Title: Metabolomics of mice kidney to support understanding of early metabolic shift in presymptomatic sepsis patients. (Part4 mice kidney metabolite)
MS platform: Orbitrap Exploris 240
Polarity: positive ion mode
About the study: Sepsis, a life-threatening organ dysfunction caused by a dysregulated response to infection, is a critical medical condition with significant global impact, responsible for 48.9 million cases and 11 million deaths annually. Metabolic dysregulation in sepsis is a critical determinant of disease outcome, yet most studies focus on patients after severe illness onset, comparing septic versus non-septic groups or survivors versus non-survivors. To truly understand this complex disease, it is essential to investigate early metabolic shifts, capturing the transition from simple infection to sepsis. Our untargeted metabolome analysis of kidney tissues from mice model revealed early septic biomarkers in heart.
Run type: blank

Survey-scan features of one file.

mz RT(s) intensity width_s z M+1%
223.206 637 9.5e4 3 - -
457.401 637 9.0e4 3 - -
143.107 637 7.1e4 23 - -
469.329 637 6.7e4 5 - -
543.842 637 6.0e4 3 - -
472.781 637 5.1e4 6 - -
187.133 637 1.1e5 8 - -
441.330 637 9.5e4 16 - -
495.224 637 7.5e4 14 - -
154.123 637 6.6e4 8 - -
173.117 638 2.7e5 6 - -
352.246 638 1.4e5 5 - -
189.112 638 1.2e5 20 - -
142.123 638 9.9e4 7 - -
420.319 638 9.8e4 54 - -
354.270 638 8.6e4 33 - -
144.983 638 5.6e4 6 - -
155.107 639 5.1e5 8 - -
468.390 639 4.8e5 12 1 30
325.235 639 4.5e5 5 - -
188.128 639 2.5e5 6 - -
303.253 639 1.8e5 5 - -
361.307 639 9.2e4 3 - -
137.096 639 8.4e4 24 - -
359.243 639 7.7e4 16 - -
135.102 639 6.7e4 15 - -
67.054 639 6.6e4 14 - -
528.768 639 5.4e4 7 - -
749.462 639 1.0e5 5 2 116
142.086 639 6.2e4 10 - -
776.573 640 1.3e5 17 - -
513.322 640 1.1e5 9 - -
440.869 640 6.9e4 9 - -
399.347 640 6.6e4 5 - -
230.890 640 5.5e4 4 - -
457.350 641 1.0e5 3 - -
253.142 641 7.8e4 60 - -
287.269 641 5.7e4 8 - -
294.920 641 4.2e5 3 - -
471.796 641 3.2e5 3 - -
727.450 641 1.9e5 6 2 96
502.840 641 8.6e4 8 - -
125.032 641 8.1e4 80 - -
109.065 641 7.3e4 19 - -
113.096 641 7.0e4 27 - -
350.947 641 6.8e4 5 - -
243.196 641 6.7e4 3 - -
365.303 641 5.6e4 3 - -
732.547 642 2.1e5 6 1 39
564.359 642 7.7e4 18 - -
225.185 642 7.6e4 11 - -
163.075 642 6.6e4 3 - -
197.154 642 6.6e4 16 - -
106.086 642 5.4e4 5 - -
261.221 643 2.4e5 5 - -
559.289 643 8.0e4 3 - -
300.290 643 7.8e4 18 - -
394.352 643 7.1e4 4 - -
89.964 643 6.5e4 15 - -
495.224 643 6.3e4 5 - -
257.248 643 5.8e4 3 - -
431.777 643 5.3e4 6 - -
503.887 643 3.6e5 20 - -
705.438 643 2.7e5 7 2 85
401.338 643 1.8e5 5 - -
479.371 643 7.3e4 9 - -
518.813 643 7.2e4 28 - -
244.227 643 6.2e4 9 - -
609.882 643 6.1e4 7 - -
328.321 643 5.0e4 6 - -
187.097 644 5.7e4 5 - -
683.424 645 3.8e5 5 2 81
483.377 645 1.1e5 20 - -
535.335 645 9.2e4 6 - -
631.393 645 8.1e4 14 - -
481.818 645 6.4e4 4 - -
548.452 645 6.2e4 6 - -
213.160 645 6.1e4 10 - -
184.133 645 5.7e4 11 - -
397.272 645 5.5e4 5 - -
644.495 645 4.7e5 6 - -
198.185 645 8.5e4 20 - -
368.425 646 3.6e5 66 - -
331.889 646 9.0e4 9 - -
253.180 646 8.6e4 25 - -
131.070 646 8.3e4 16 - -
323.916 646 8.2e4 20 - -
150.113 646 6.9e4 11 - -
691.351 646 1.2e5 16 - -
385.136 646 1.0e5 67 - -
313.178 646 6.8e4 11 - -
154.123 646 6.4e4 11 - -
136.990 646 6.2e4 7 - -
245.051 646 5.9e4 5 - -
88.022 646 5.7e4 5 - -
197.117 646 5.4e4 3 - -
661.411 647 4.7e5 6 2 89
512.795 647 1.0e5 232 - -
565.855 647 7.3e4 11 - -
246.863 647 6.6e4 10 - -
246.178 647 6.6e4 5 - -
158.118 647 5.0e4 7 - -
504.389 648 3.0e5 16 2 33
369.429 648 1.1e5 59 - -
716.437 648 6.3e4 7 - -
136.062 648 6.2e4 5 - -
237.185 648 5.9e4 12 - -
576.378 648 2.9e5 5 1 34
336.261 648 1.2e5 18 - -
296.899 648 8.4e4 36 - -
183.138 648 7.6e4 7 - -
513.419 649 1.9e5 7 - -
521.829 649 8.4e4 19 - -
319.284 649 8.3e4 21 - -
129.055 649 7.4e4 5 - -
172.170 649 7.4e4 4 - -
163.075 649 6.4e4 14 - -
67.054 649 6.2e4 7 - -
187.133 649 6.0e4 6 - -
507.369 650 9.9e4 3 - -
285.298 650 9.2e4 24 - -
347.126 650 8.0e4 12 - -
135.117 650 7.6e4 48 - -
675.418 650 6.9e4 11 - -
285.206 650 5.5e4 13 - -
716.516 650 1.4e5 7 - -
485.356 651 1.1e5 5 - -
249.206 651 7.8e4 22 - -
267.231 651 6.7e4 17 - -
281.247 652 1.4e5 24 - -
244.191 652 7.6e4 51 - -
587.868 652 7.0e4 7 - -
153.127 652 6.7e4 18 - -
336.326 652 3.6e5 11 1 24
424.364 652 3.5e5 7 - -
535.335 652 8.7e4 3 - -
602.430 652 8.6e4 8 - -
517.779 652 7.9e4 9 - -
294.920 653 4.5e5 3 - -
471.796 653 3.8e5 4 - -
470.812 653 3.7e5 3 - -
380.337 653 1.4e5 13 - -
291.232 653 9.5e4 4 - -
181.987 653 9.1e4 9 - -
144.066 653 7.3e4 28 - -
144.983 653 7.1e4 5 - -
543.842 654 6.9e4 15 - -
190.988 654 6.1e4 5 - -
620.404 654 1.9e5 5 - -
463.343 654 1.8e5 5 - -
441.330 654 1.5e5 5 - -
358.308 654 1.1e5 11 - -
139.075 654 7.8e4 10 - -
336.311 654 6.8e4 18 - -
215.126 654 6.6e4 40 - -
369.384 654 6.6e4 9 - -
540.447 655 3.7e5 5 1 31
628.464 655 2.8e5 5 1 42
579.362 655 6.7e4 8 - -
150.112 655 5.6e4 5 - -
558.403 656 1.1e5 7 - -
658.511 656 9.8e4 17 - -
350.947 656 6.2e4 7 - -
701.409 656 1.3e5 133 - -
273.185 656 9.3e4 26 - -
315.134 656 7.5e4 52 - -
580.417 656 7.5e4 10 - -
313.178 656 7.3e4 10 - -
326.147 656 7.0e4 5 - -
187.133 656 6.4e4 10 - -
399.359 657 4.7e5 5 1 26
820.599 657 1.6e5 3 - -
469.295 657 1.2e5 13 - -
365.303 657 9.4e4 26 - -
421.340 657 9.3e4 3 - -
397.304 657 9.1e4 4 - -
143.070 657 6.3e4 12 - -
631.392 657 6.2e4 7 - -
584.438 658 2.4e5 6 1 43
776.574 658 1.9e5 5 - -
514.377 658 8.5e4 9 - -
495.224 658 6.9e4 8 - -
470.812 658 3.1e5 5 - -
471.796 658 3.0e5 4 - -
281.912 658 1.4e5 100 - -
468.289 658 1.2e5 4 - -
536.390 658 9.8e4 6 - -
481.817 658 9.6e4 18 - -
175.090 658 8.4e4 19 - -
565.855 658 6.8e4 3 - -
284.267 658 6.5e4 4 - -
97.101 658 6.4e4 5 - -
268.227 658 5.8e4 5 - -
99.080 659 8.7e4 60 - -
467.875 659 7.8e4 37 - -
359.243 659 6.7e4 3 - -
136.990 659 6.5e4 4 - -
237.185 659 6.2e4 5 - -
446.802 659 6.1e4 10 - -
111.080 659 6.1e4 6 - -
